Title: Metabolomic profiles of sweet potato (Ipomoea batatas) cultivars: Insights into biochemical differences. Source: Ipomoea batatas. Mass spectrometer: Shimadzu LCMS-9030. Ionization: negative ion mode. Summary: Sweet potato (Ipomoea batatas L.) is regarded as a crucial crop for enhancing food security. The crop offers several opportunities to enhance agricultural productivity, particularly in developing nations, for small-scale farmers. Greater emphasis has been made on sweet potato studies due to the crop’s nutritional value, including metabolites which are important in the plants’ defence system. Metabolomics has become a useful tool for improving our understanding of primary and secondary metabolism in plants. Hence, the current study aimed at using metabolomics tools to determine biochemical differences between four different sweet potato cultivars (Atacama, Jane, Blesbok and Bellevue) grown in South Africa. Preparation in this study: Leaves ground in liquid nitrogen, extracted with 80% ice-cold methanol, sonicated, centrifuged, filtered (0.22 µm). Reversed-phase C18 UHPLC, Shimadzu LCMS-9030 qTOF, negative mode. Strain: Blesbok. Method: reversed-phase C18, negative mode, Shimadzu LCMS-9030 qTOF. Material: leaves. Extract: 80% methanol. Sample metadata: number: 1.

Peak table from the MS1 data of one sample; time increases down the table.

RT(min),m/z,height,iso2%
0.32,145.930,9.6e2,-
0.49,162.839,1.3e3,-
0.49,219.845,9.3e2,-
0.49,160.842,1.7e3,-
0.49,288.937,9.2e2,-
0.50,226.966,2.0e3,-
0.50,322.941,2.1e3,-
0.50,340.947,1.6e3,-
0.50,389.887,1.6e3,-
0.50,392.914,1.4e3,-
0.50,275.907,1.1e3,-
0.50,304.910,9.7e2,-
0.50,390.891,9.1e2,-
0.50,376.911,1.9e3,-
0.50,494.908,1.8e3,-
0.50,496.906,1.6e3,-
0.50,324.940,1.2e3,-
0.50,458.872,1.1e3,-
0.50,454.926,1.1e3,-
0.50,572.871,9.3e2,-
0.51,380.926,1.9e3,49
0.51,378.909,1.8e3,-
0.51,418.890,1.6e3,-
0.51,402.918,1.4e3,-
0.51,464.895,1.2e3,-
0.51,495.910,1.2e3,-
0.51,234.935,1.1e3,-
0.51,654.885,1.4e3,-
0.51,700.886,1.0e3,-
0.52,513.906,3.5e3,-
0.52,586.906,3.2e3,-
0.52,628.887,2.6e3,56
0.52,759.879,1.9e3,-
0.52,788.872,1.7e3,52
0.52,656.882,1.5e3,59
0.52,761.877,1.5e3,-
0.52,945.842,9.6e2,-
0.52,558.909,2.1e3,-
0.52,874.854,2.1e3,58
0.52,644.895,2.0e3,-
0.52,702.884,2.0e3,42
0.52,902.851,1.9e3,59
0.52,560.909,1.7e3,41
0.52,655.884,1.6e3,-
0.52,559.912,1.6e3,-
0.52,901.850,1.6e3,-
0.52,674.888,1.5e3,-
0.52,987.841,1.4e3,-
0.52,787.873,1.4e3,-
0.52,616.900,1.4e3,-
0.52,672.891,1.4e3,-
0.52,930.847,1.2e3,-
0.52,846.860,1.2e3,66
0.52,729.881,1.2e3,-
0.52,417.894,1.1e3,-
0.52,960.835,1.0e3,-
0.52,588.905,3.2e3,45
0.52,587.907,2.8e3,-
0.52,626.886,2.3e3,-
0.52,758.874,1.9e3,-
0.52,873.854,1.9e3,-
0.52,627.889,1.7e3,-
0.52,731.882,1.6e3,-
0.52,988.834,1.6e3,63
0.52,645.895,1.5e3,-
0.52,732.880,1.5e3,-
0.52,701.887,1.4e3,-
0.52,931.845,1.4e3,-
0.52,872.853,1.4e3,-
0.52,817.866,1.4e3,-
0.52,646.896,1.3e3,-
0.52,845.860,1.3e3,-
0.52,614.900,1.2e3,-
0.52,816.865,1.2e3,-
0.52,844.864,1.1e3,-
0.52,900.850,9.5e2,-
0.53,872.834,1.5e3,-
0.53,843.855,9.7e2,-
0.54,644.869,2.4e3,-
0.54,672.865,2.0e3,-
0.54,560.885,2.0e3,-
0.54,671.867,1.8e3,-
0.54,673.871,1.6e3,-
0.54,674.866,1.2e3,-
0.54,392.900,1.0e3,-
0.54,303.912,9.8e2,-
0.54,276.956,3.6e3,-
0.54,396.900,3.0e3,52
0.54,510.881,2.7e3,67
0.54,640.847,2.6e3,-
0.54,624.864,1.2e3,-
0.54,216.969,9.3e2,-
0.54,708.825,9.2e2,-
0.54,642.847,3.2e3,-
0.54,526.867,2.5e3,68
0.54,470.901,2.5e3,-
0.54,476.858,1.7e3,-
0.54,278.915,1.5e3,-
0.54,668.845,1.5e3,-
0.54,754.816,1.4e3,-
0.54,610.829,1.2e3,-
0.54,669.846,1.2e3,-
0.54,477.860,1.1e3,-
0.55,560.820,1.6e3,83
0.55,478.856,1.3e3,-
0.55,115.989,1.1e3,-
0.55,356.920,2.8e3,57
0.55,638.824,2.4e3,105
0.55,722.784,1.7e3,-
0.55,446.840,1.7e3,-
0.55,444.880,1.7e3,-
0.55,644.782,1.3e3,104
0.55,362.877,1.3e3,-
0.55,130.983,1.2e3,-
0.55,612.826,1.1e3,-
0.55,164.935,9.5e2,-
0.55,524.844,3.8e3,57
0.55,289.949,3.0e3,-
0.55,608.805,2.8e3,-
0.55,610.804,1.7e3,-
0.55,248.897,1.4e3,-
0.55,291.947,1.2e3,-
0.55,290.949,1.1e3,-
0.55,530.802,1.1e3,-
0.55,448.838,1.1e3,-
0.56,382.136,2.2e3,-
0.56,430.853,1.6e3,-
0.56,692.766,1.2e3,-
0.56,332.861,1.1e3,-
0.56,432.853,1.0e3,-
0.56,361.012,9.3e2,-
0.56,316.872,1.6e3,-
0.56,148.949,1.2e3,-
0.56,371.047,1.0e3,-
0.56,494.825,1.0e3,-
0.56,514.816,9.7e2,-
0.56,232.911,9.2e2,-
0.56,175.969,1.9e3,-
0.56,400.835,1.9e3,-
0.56,343.892,1.5e3,-
0.56,296.882,1.4e3,-
0.56,402.832,1.1e3,-
0.57,427.853,2.3e3,-
0.57,128.959,2.1e3,-
0.57,259.931,1.2e3,-
0.57,401.017,1.2e3,-
0.57,415.146,3.4e3,-
0.57,417.824,1.1e3,-
0.57,145.949,2.1e3,-
0.58,545.113,1.6e3,-
0.58,180.060,9.7e2,-
0.58,275.017,1.7e3,-
0.58,444.845,9.7e2,-
0.58,572.028,9.1e2,-
0.59,162.939,2.8e3,-
0.59,453.118,2.0e3,-
0.59,299.098,3.2e3,-
0.59,461.047,3.1e3,-
0.59,253.093,2.7e3,-
0.59,488.067,2.0e3,-
0.59,146.045,1.8e3,-
0.59,463.046,1.4e3,-
0.59,446.153,2.5e3,-
0.59,217.030,2.3e3,-
0.59,453.017,1.0e3,-
0.59,487.180,9.3e2,-
0.60,161.045,3.6e3,-
0.60,276.033,1.2e3,-
0.60,447.137,1.9e3,-
0.60,478.038,1.8e3,-
0.60,289.070,1.6e3,-
0.60,488.164,1.5e3,-
0.60,401.131,1.3e3,-
0.60,149.045,1.1e3,-
0.61,242.052,3.7e3,-
0.61,165.040,2.6e3,-
0.61,607.210,2.3e3,-
0.61,316.088,1.5e3,-
0.61,451.019,1.0e3,-
0.61,384.087,9.6e2,-
0.61,365.081,1.4e3,-
0.62,453.103,2.8e3,-
0.62,363.034,2.6e3,-
0.62,507.158,1.6e3,-
0.62,233.966,1.3e3,-
0.62,445.121,1.2e3,-
0.62,453.108,3.0e3,-
0.62,475.131,2.9e3,-
0.62,421.040,2.0e3,-
0.63,191.299,1.0e3,-
0.63,254.052,2.7e3,-
0.63,195.050,1.5e3,-
0.64,533.138,1.2e3,-
0.64,379.107,9.2e2,-
0.64,239.077,1.8e3,-
0.64,391.106,1.7e3,-
0.64,430.879,1.7e3,-
0.64,597.868,9.0e2,-
0.64,404.222,2.4e3,-
0.64,571.093,2.3e3,-
